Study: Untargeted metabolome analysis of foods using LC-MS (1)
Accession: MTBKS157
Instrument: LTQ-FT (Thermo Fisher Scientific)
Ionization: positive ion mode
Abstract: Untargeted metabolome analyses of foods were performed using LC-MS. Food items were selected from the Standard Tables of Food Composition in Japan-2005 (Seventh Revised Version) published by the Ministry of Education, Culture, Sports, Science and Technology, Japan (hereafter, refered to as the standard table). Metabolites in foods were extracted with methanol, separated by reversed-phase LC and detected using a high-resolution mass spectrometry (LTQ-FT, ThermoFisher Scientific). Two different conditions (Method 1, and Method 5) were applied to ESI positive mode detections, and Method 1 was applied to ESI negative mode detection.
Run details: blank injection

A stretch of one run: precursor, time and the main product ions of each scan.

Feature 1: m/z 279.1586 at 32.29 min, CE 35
204.9259 100
166.9710 13
148.8554 6
235.0683 4

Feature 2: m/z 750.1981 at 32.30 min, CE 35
620.4525 100
704.7333 73
727.2636 69
735.8203 43
744.6259 36

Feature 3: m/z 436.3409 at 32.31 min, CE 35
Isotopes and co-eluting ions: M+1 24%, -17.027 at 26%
391.1198 100
419.3305 19
389.5988 8
390.3793 8

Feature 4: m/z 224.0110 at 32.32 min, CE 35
182.9277 100
207.0869 29
206.0887 7

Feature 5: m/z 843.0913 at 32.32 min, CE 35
825.1179 100
476.7578 36
805.8351 36

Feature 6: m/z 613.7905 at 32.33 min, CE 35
566.9465 100
580.6697 82
595.3156 69
507.0933 45
330.2180 37
568.0772 20

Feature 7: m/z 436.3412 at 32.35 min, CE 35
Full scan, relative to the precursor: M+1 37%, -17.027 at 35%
391.0054 100

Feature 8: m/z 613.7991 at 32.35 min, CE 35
574.0850 100
438.1952 100
285.7909 49
549.0296 37

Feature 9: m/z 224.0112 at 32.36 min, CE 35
182.9310 100
207.2225 36
208.0616 15
167.9259 10

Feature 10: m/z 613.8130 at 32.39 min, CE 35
595.2460 100
577.9554 67
583.6414 46
283.2635 43
501.8714 34
358.1985 20

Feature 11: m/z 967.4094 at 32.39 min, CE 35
952.9307 100
619.2943 16

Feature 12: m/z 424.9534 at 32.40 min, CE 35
215.2856 100
301.4149 34
323.0666 32
404.5766 11
408.3912 11

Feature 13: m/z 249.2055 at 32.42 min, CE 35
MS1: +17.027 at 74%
172.9663 100
114.9259 24
192.9120 17
117.0188 14
230.9383 13
221.0232 6
208.0338 6
134.9115 5

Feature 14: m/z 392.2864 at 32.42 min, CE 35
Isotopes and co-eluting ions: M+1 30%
279.9939 100
350.7442 36
149.9330 28
336.8751 23
325.9651 18
262.0653 14
168.0392 13
297.1187 12
279.3280 12
278.7172 11
148.9217 9
374.2941 7
347.8170 6
236.2306 5

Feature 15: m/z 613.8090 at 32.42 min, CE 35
270.2362 100
596.4446 93
572.8334 75
590.4028 60
235.2602 54
487.9596 45
405.1442 35

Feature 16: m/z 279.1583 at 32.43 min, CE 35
148.9052 100
224.9228 48
187.1188 26
126.9280 23
101.9255 12
261.2797 7
172.9310 6
238.0951 5

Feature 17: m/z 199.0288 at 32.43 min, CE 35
157.9802 100
82.8984 19
96.9095 12
181.1330 11
180.1241 9
107.1156 7
163.1917 6
121.0920 4
110.9315 4

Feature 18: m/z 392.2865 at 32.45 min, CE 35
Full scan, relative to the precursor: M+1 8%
148.9418 100
280.0503 23
167.1361 20
150.1419 17
351.1159 17
331.3848 15
260.7397 14
345.7733 11
168.1374 7
361.0171 4
279.0271 4

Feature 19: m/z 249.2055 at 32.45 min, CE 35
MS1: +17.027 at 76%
172.9734 100
114.8671 22
230.9406 16
116.8479 8
175.0045 6
193.0125 4

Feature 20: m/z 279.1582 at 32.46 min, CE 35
148.9292 100
261.0023 40
243.1802 25
233.1695 15
222.8932 12
251.1982 11
180.9367 10
235.8741 8
234.9493 6
263.2658 6
237.8463 6
117.1090 6
106.9744 6
177.1794 5
131.0273 5
89.0796 5
221.2642 4

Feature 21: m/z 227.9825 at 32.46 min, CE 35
186.9945 100
194.9223 5

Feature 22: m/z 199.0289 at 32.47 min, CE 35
157.9915 100
180.8870 31
82.9850 23
97.0771 22
111.0856 21
107.0760 15
120.9449 14
69.0168 12
80.9555 11
134.9491 10
163.0144 10
94.9843 7
113.9382 5
124.9693 5

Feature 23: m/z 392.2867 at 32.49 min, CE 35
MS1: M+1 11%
148.9607 100
278.7648 83
280.3347 57
311.1713 35
261.1682 35
370.3237 32
374.0457 23
167.0581 20
351.0425 18
375.6689 14
378.1515 14
313.6822 11
261.8657 9
346.9669 5

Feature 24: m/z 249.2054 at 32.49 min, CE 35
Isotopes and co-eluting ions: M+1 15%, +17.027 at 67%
173.0949 100
172.4911 93
203.2708 59
114.8405 58
117.0108 24
100.7386 21

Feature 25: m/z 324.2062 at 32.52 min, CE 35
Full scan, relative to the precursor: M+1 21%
268.1628 100

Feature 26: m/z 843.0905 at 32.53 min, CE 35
824.6494 100

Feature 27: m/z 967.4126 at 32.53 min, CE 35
939.9710 100

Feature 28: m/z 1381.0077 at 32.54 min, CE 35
1331.5723 100

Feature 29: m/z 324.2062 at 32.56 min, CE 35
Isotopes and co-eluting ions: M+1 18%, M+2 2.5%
268.1770 100

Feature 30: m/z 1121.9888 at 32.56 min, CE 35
890.4139 100
879.0487 42
1091.5811 32
878.0825 28
778.2637 26
665.5902 24
990.8229 16
989.9692 12
779.1229 8

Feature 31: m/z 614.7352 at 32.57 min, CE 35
597.3732 100
586.8474 64
598.8983 50
536.0003 26
595.9531 19
576.0035 12

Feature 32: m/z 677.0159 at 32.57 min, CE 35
658.8642 100
646.8760 36

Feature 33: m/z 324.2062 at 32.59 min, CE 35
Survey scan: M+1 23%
268.1518 100

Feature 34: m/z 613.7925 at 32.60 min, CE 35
483.2104 100
441.4691 20

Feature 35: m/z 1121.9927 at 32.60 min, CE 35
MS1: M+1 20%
990.0774 100
878.0045 28
890.1726 28
891.1316 25
658.2222 17
678.1033 7
651.8219 5

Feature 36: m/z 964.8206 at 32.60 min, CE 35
916.8504 100
723.9649 72

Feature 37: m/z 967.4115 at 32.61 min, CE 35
928.7048 100
949.0505 51
661.3885 39

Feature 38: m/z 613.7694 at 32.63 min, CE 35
596.0474 100
588.1793 57
506.5785 19
586.7420 14
593.9084 11

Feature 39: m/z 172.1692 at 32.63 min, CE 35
130.8897 100
154.0498 7
148.8540 5
127.8306 4

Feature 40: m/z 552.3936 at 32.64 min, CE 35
185.2757 100
234.1195 67

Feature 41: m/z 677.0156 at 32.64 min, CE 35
474.8610 100
671.2642 35
321.4321 25

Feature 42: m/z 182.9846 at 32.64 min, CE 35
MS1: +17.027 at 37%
141.9092 100
159.7856 5

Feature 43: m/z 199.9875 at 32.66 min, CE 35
158.9328 100

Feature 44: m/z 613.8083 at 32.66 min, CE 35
599.3730 100

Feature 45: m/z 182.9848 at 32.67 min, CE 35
141.8798 100

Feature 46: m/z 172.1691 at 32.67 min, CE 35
130.7877 100
153.8271 33
155.1801 15
88.9250 4

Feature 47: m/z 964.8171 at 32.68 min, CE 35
734.4260 100

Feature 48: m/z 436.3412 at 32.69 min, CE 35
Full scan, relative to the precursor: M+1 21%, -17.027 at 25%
391.0913 100
394.1875 5

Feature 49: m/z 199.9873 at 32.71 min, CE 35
158.9485 100

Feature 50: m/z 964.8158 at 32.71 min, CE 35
789.8637 100

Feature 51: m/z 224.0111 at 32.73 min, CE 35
182.9548 100
207.1097 33
208.2557 12
177.9574 8
206.0905 4

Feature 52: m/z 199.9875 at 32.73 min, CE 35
158.8851 100

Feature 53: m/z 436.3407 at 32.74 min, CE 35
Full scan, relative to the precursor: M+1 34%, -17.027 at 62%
391.0649 100
417.8063 21
281.3270 15
279.1170 5

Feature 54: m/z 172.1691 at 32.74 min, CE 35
130.1019 100
153.9759 58
125.9701 51
143.8413 10
90.0145 10

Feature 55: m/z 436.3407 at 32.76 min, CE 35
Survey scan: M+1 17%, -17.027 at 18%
391.1156 100

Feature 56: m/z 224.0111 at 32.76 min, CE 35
182.9451 100
207.2297 31
180.1381 6

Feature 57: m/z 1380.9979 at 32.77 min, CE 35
1182.3802 100

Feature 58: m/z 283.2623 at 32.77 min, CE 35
265.1793 100
242.1295 19
134.9176 11
227.0976 10
96.9364 9
88.8842 8
177.0034 8
194.1335 7
277.2625 6
152.1612 6
185.0240 5
225.0978 5
266.9618 5
213.1863 5
252.0733 5
121.0628 5

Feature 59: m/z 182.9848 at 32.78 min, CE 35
141.8359 100

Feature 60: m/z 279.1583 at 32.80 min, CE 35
204.8733 100
148.9982 29
232.9445 5

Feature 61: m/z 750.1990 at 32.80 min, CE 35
731.5903 100

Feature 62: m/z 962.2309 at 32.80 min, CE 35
829.3471 100
382.8306 67
562.1787 56
943.9440 46

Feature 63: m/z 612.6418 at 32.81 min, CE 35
598.7538 100
